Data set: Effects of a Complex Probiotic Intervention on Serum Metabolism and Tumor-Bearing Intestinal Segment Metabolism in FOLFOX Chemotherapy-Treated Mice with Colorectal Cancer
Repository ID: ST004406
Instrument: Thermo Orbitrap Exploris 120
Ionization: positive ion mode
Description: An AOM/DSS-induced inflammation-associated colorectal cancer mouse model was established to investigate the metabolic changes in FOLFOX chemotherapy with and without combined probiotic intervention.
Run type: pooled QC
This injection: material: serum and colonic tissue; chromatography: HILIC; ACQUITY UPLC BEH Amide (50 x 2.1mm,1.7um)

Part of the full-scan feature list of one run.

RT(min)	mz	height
3.04	347.924	1.9e5
3.04	474.906	1.7e5
3.04	728.763	1.6e5
3.04	634.765	1.6e5
3.04	807.653	1.6e5
3.04	532.803	1.6e5
3.04	195.881	1.6e5
3.04	335.868	1.5e5
3.04	490.835	1.5e5
3.04	122.924	1.4e5
3.04	550.676	1.4e5
3.04	375.804	1.3e5
3.04	77.927	1.3e5
3.04	591.387	1.2e5
3.04	456.831	1.2e5
3.04	141.913	1.2e5
3.04	432.792	1.1e5
3.04	554.808	1.0e5
3.04	634.741	1.0e5
3.05	395.098	2.1e6
3.05	289.959	1.6e6
3.05	412.764	1.1e6
3.05	84.911	1.1e6
3.05	427.871	7.3e5
3.05	345.926	6.0e5
3.05	112.896	5.9e5
3.05	86.909	4.9e5
3.05	291.958	4.0e5
3.05	300.121	3.4e5
3.05	808.637	3.3e5
3.05	247.949	3.3e5
3.05	274.910	3.1e5
3.05	429.870	2.3e5
3.05	394.103	2.3e5
3.05	385.861	2.2e5
3.05	371.962	2.1e5
3.05	566.708	1.9e5
3.05	276.850	1.3e5
3.05	824.557	1.1e5
3.05	431.771	1.1e5
3.05	358.854	7.9e4
3.06	156.042	7.1e5
3.06	414.763	5.7e5
3.06	741.531	3.3e5
3.06	140.047	2.0e5
3.06	468.730	1.6e5
3.06	467.807	1.4e5
3.06	796.526	1.3e5
3.06	512.720	1.3e5
3.06	276.832	1.3e5
3.06	312.902	1.0e5
3.07	314.787	1.9e6
3.07	160.901	9.1e5
3.07	232.842	7.9e5
3.07	370.754	7.4e5
3.07	316.785	6.6e5
3.07	323.039	4.1e5
3.07	372.752	3.1e5
3.07	350.896	2.7e5
3.07	414.744	2.6e5
3.07	234.840	2.6e5
3.07	196.952	2.4e5
3.07	452.700	2.3e5
3.07	514.700	2.3e5
3.07	576.698	2.0e5
3.07	415.739	1.7e5
3.07	285.083	1.7e5
3.07	476.744	1.6e5
3.07	396.790	1.6e5
3.07	676.654	1.5e5
3.07	176.008	1.5e5
3.07	153.041	1.4e5
3.07	516.698	1.3e5
3.07	162.900	1.3e5
3.07	640.699	1.1e5
3.07	578.698	1.1e5
3.07	318.783	9.7e4
3.07	678.653	9.7e4
3.07	321.131	9.7e4
3.07	614.653	8.3e4
3.07	334.864	8.2e4
3.07	277.827	5.9e4
3.08	102.091	1.2e6
3.08	298.814	3.1e5
3.08	638.698	1.4e5
3.08	354.780	1.2e5
3.08	184.133	8.6e4
3.08	382.272	7.6e4
3.08	436.726	7.0e4
3.08	73.084	6.0e4
3.10	174.124	1.3e6
3.10	70.065	9.6e5
3.10	98.071	2.3e5
3.10	102.037	1.6e5
3.10	78.956	1.5e5
3.10	216.868	1.3e5
3.10	145.108	1.1e5
3.10	380.256	1.1e5
3.10	130.050	1.0e5
3.10	277.105	8.7e4
3.10	144.138	8.0e4
3.11	141.066	1.5e6
3.11	174.113	8.4e5
3.11	229.155	4.0e5
3.11	241.155	3.5e5
3.11	188.128	1.9e5
3.11	373.133	1.9e5
3.11	293.113	1.5e5
3.11	123.055	1.1e5
3.11	168.077	8.8e4
3.11	193.962	8.6e4
3.11	310.176	8.1e4
3.11	135.121	7.0e4
3.11	117.102	6.5e4
3.11	144.113	6.0e4
3.11	87.067	5.9e4
3.12	119.118	1.1e5
3.12	144.102	9.8e4
3.14	158.013	4.8e5
3.14	197.140	1.3e5
3.14	95.060	8.7e4
3.14	180.102	8.7e4
3.14	213.123	6.0e4
3.15	112.087	3.2e5
3.15	89.071	2.0e5
3.15	228.160	1.7e5
3.15	110.071	1.4e5
3.15	129.102	1.0e5
3.15	231.170	9.2e4
3.15	199.999	8.8e4
3.15	116.986	7.9e4
3.15	128.082	7.8e4
3.15	445.184	7.7e4
3.15	171.076	7.7e4
3.15	227.139	7.6e4
3.15	266.152	7.2e4
3.15	167.048	6.8e4
3.15	156.077	6.3e4
3.16	162.113	1.8e6
3.16	111.055	7.7e5
3.16	83.060	6.8e5
3.16	127.098	6.1e5
3.16	245.150	5.2e5
3.16	101.071	4.1e5
3.16	274.274	3.5e5
3.16	97.076	2.9e5
3.16	131.118	2.5e5
3.16	99.092	2.1e5
3.16	142.035	1.9e5
3.16	202.119	1.7e5
3.16	703.575	1.6e5
3.16	262.165	1.5e5
3.16	190.098	1.3e5
3.16	281.090	1.1e5
3.16	124.024	1.1e5
3.16	161.092	1.0e5
3.16	89.035	9.8e4
3.16	125.071	8.6e4
3.16	84.044	8.2e4
3.16	216.134	8.2e4
3.16	229.037	6.9e4
3.16	786.601	6.9e4
3.16	202.180	6.3e4
3.16	200.997	6.2e4
3.16	813.685	6.0e4
3.16	100.112	5.9e4
3.18	115.050	3.3e6
3.18	130.098	1.4e6
3.18	90.055	1.3e6
3.18	74.096	7.9e5
3.18	76.075	6.3e5
3.18	171.017	4.9e5
3.18	144.982	4.1e5
3.18	155.043	2.8e5
3.18	86.060	2.7e5
3.18	375.099	2.4e5
3.18	114.055	1.9e5
3.18	189.160	1.9e5
3.18	146.980	1.7e5
3.18	173.071	1.7e5
3.18	128.071	1.7e5
3.18	200.023	1.6e5
3.18	75.055	1.6e5
3.18	142.086	1.4e5
3.18	175.071	1.4e5
3.18	144.066	1.3e5
3.18	111.092	1.3e5
3.18	116.082	1.2e5
3.18	188.176	1.2e5
3.18	446.136	1.1e5
3.18	147.113	1.1e5
3.18	140.118	1.0e5
3.18	152.071	1.0e5
3.18	106.086	1.0e5
3.18	100.076	1.0e5
3.18	225.207	1.0e5
3.18	85.076	9.9e4
3.18	87.055	9.8e4
3.18	179.118	9.6e4
3.18	108.056	9.0e4
3.18	153.088	8.6e4
3.18	203.150	8.5e4
3.18	199.180	8.1e4
3.18	148.097	8.0e4
3.18	185.092	7.1e4
3.18	758.569	7.0e4
3.18	125.107	6.9e4
3.18	215.139	6.4e4
3.18	129.066	6.4e4
3.18	228.196	6.3e4
3.18	158.154	6.3e4
3.18	279.093	6.2e4
3.18	158.165	6.0e4
3.18	139.062	6.0e4
3.18	169.170	5.9e4
3.18	137.107	5.9e4
3.19	218.139	2.7e6
3.19	204.134	2.4e6
3.19	256.082	1.3e6
3.19	104.071	9.8e5
3.19	127.050	5.4e5
3.19	85.132	4.9e5
3.19	175.119	4.2e5
3.19	124.039	3.7e5
3.19	294.037	3.3e5
3.19	147.076	2.3e5
3.19	176.128	2.2e5
3.19	246.134	1.9e5
3.19	157.097	1.6e5
3.19	185.032	1.3e5
3.19	160.097	9.6e4
3.19	99.055	9.3e4
3.19	122.081	8.5e4
3.19	200.176	8.1e4
3.19	81.045	8.0e4
3.19	188.082	7.2e4
3.19	290.269	6.5e4
3.19	213.087	6.3e4
3.20	271.140	3.7e5
3.20	126.103	2.9e5
3.20	214.144	7.8e4
3.22	190.107	9.9e5
3.22	901.228	7.2e4
3.23	77.079	2.8e6
3.23	114.032	6.0e5
3.23	152.142	5.0e5
3.23	158.188	3.3e5
3.23	161.198	2.9e5
3.23	179.024	9.0e4
3.23	482.405	8.7e4
3.23	280.162	8.2e4
3.23	570.458	7.6e4
3.23	181.037	7.4e4
3.23	685.203	7.2e4
3.23	614.484	7.1e4
3.23	704.578	6.8e4
3.23	760.583	6.2e4
3.23	584.473	6.1e4
3.24	168.251	2.5e6
3.24	118.086	7.8e5
3.24	85.135	3.0e5
3.24	83.120	2.7e5
3.24	167.244	2.6e5
3.24	123.088	1.8e5
3.24	86.129	1.3e5
3.24	526.431	1.0e5
3.24	87.136	9.4e4
3.24	205.086	9.1e4
3.24	133.079	5.9e4
3.25	166.086	9.2e5
3.25	196.097	3.5e5
3.25	146.081	3.1e5
3.25	283.140	1.2e5
3.25	88.022	6.9e4
3.27	126.103	2.9e6
3.27	143.081	2.4e6
3.28	176.128	3.1e6
3.28	98.058	2.7e6
3.28	107.114	1.6e6
3.29	510.449	2.4e6
3.29	728.913	2.4e6
3.29	810.915	2.1e6
3.29	366.975	6.3e5
3.30	1124.968	3.1e6
3.30	294.964	1.1e6
3.30	554.999	9.3e5
3.30	474.000	7.7e5
3.30	827.482	7.7e5
3.31	1083.969	3.4e6
3.31	87.220	3.2e6
3.31	1153.992	3.0e6
3.31	1165.972	2.3e6
3.31	254.983	1.1e6
3.31	299.009	1.1e6
3.31	135.003	7.2e5
3.31	448.978	6.2e5
3.31	538.915	5.2e5
3.32	1130.532	3.4e6
3.32	1142.514	2.9e6
3.32	96.332	2.2e6
3.32	1183.516	2.2e6
3.32	111.892	2.1e6
3.32	72.222	1.9e6
3.32	75.558	1.9e6
3.32	76.777	1.7e6
3.32	84.669	1.6e6
3.32	81.333	1.5e6
3.32	105.443	1.3e6
3.32	748.990	1.3e6
3.32	93.781	1.3e6
3.32	80.002	1.1e6
3.32	90.445	1.1e6
3.32	747.002	1.1e6
3.32	582.995	1.0e6
3.32	89.114	1.0e6
3.32	95.000	1.0e6
3.32	664.998	9.9e5
3.32	625.984	9.9e5
3.32	1077.666	9.8e5
3.32	543.981	9.8e5
3.32	121.004	9.7e5
3.32	1124.349	9.5e5
3.32	500.991	9.3e5
3.32	99.556	8.0e5
3.32	104.112	7.6e5
3.32	98.225	7.5e5
3.32	72.277	6.5e5
3.32	829.004	5.9e5
3.32	911.006	5.8e5
3.32	146.019	5.2e5
3.32	81.389	5.1e5
3.33	1072.490	3.2e6
3.33	1113.492	2.9e6
3.33	1171.535	2.3e6
3.33	584.982	1.3e6
3.33	85.889	1.2e6
3.33	597.512	1.2e6
3.33	418.988	1.0e6
3.33	486.488	8.6e5
3.33	1105.002	7.3e5
3.33	599.986	7.1e5
3.33	78.220	5.4e5
3.34	1084.471	1.9e6
3.34	1125.473	1.8e6
3.34	1166.472	1.6e6
3.34	666.986	8.3e5
3.34	82.664	7.7e5
3.34	73.553	7.3e5
3.34	91.776	6.7e5
3.34	87.332	5.2e5
3.35	1095.950	3.3e6
3.35	950.963	3.2e6
3.35	879.462	3.1e6
3.35	961.466	3.1e6
3.35	516.986	2.9e6
3.35	498.469	2.9e6
3.35	891.444	2.2e6
3.35	797.960	1.7e6
3.35	1177.953	1.5e6
3.35	824.971	1.2e6
3.35	985.428	1.2e6
3.35	1096.452	1.2e6
3.35	1137.453	1.1e6
3.35	1026.429	1.1e6
3.35	1125.974	1.0e6
3.35	284.972	8.9e5
3.37	786.953	3.4e6
3.37	902.922	3.3e6
3.37	984.925	3.3e6
3.37	633.454	2.9e6
3.37	742.967	2.8e6
3.37	551.451	2.8e6
3.37	1025.927	2.5e6
3.37	850.442	2.5e6
3.37	592.452	2.4e6
3.37	768.439	2.2e6
3.37	686.436	2.1e6
3.37	809.440	1.9e6
3.37	1066.929	1.8e6
3.37	780.419	1.8e6
3.37	862.422	1.8e6
3.37	1160.912	1.7e6
3.37	674.956	1.7e6
3.37	932.445	1.7e6
3.37	1014.448	1.6e6
3.37	756.959	1.4e6
3.37	1055.951	1.3e6
3.37	906.973	1.0e6
3.37	71.660	9.9e5
3.37	80.771	8.5e5
3.37	271.973	6.5e5
3.38	728.913	3.3e6
3.38	914.903	3.3e6
3.38	574.910	3.2e6
3.38	533.909	3.1e6
3.38	144.985	3.0e6
3.38	873.901	2.9e6
3.38	540.948	2.8e6
3.38	810.915	2.8e6
3.38	510.449	2.7e6
